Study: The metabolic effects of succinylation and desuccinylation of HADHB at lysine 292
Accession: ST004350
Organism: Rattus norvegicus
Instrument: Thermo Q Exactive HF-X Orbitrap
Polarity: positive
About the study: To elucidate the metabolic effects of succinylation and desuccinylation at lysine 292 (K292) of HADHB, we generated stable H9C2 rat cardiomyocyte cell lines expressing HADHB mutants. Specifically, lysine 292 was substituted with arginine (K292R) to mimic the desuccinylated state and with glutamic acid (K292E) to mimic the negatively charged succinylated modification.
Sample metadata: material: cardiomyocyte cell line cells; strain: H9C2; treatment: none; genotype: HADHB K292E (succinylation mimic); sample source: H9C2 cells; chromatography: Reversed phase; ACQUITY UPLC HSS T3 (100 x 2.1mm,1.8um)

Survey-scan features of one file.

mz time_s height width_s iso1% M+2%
251.0002 278 7.0e5 10 - -
222.1126 278 5.9e5 6 - -
251.1646 279 1.7e6 12 - -
684.1986 279 9.4e5 8 - -
324.1795 279 6.3e5 4 - -
221.1153 279 6.1e5 9 - -
173.0855 280 2.5e6 6 - -
216.1598 280 8.7e5 11 - -
318.1739 280 1.2e6 5 - -
209.1175 280 8.7e5 8 - -
612.1815 280 7.4e5 22 - -
882.4341 281 2.0e6 6 - -
83.0664 281 1.0e6 9 - -
186.0340 281 6.4e5 12 - -
419.3159 281 6.3e5 18 - -
304.1574 282 8.2e6 5 15 -
335.1066 283 4.6e6 5 20 -
160.0431 283 4.5e6 6 - -
176.0703 283 3.2e6 6 - -
933.2229 283 2.5e6 6 - -
232.1006 283 1.1e6 4 - -
163.0752 283 6.7e5 8 - -
102.0666 283 6.7e5 7 - -
281.1374 284 2.1e6 7 - -
159.1168 284 7.5e5 3 - -
89.0795 284 6.0e5 7 - -
291.2407 285 1.9e6 4 - -
186.1491 286 7.9e5 3 - -
320.2063 286 7.0e5 5 - -
88.1127 286 5.9e5 7 - -
242.1749 286 2.0e6 4 - -
234.9569 286 8.1e5 12 - -
239.1987 286 7.2e5 12 - -
106.0654 286 7.0e5 7 - -
137.5295 286 6.4e5 9 - -
342.1367 287 1.2e6 7 - -
991.8039 287 1.0e6 5 - -
286.0926 288 1.2e6 3 - -
193.1228 288 1.1e6 22 - -
102.5325 288 5.9e5 16 - -
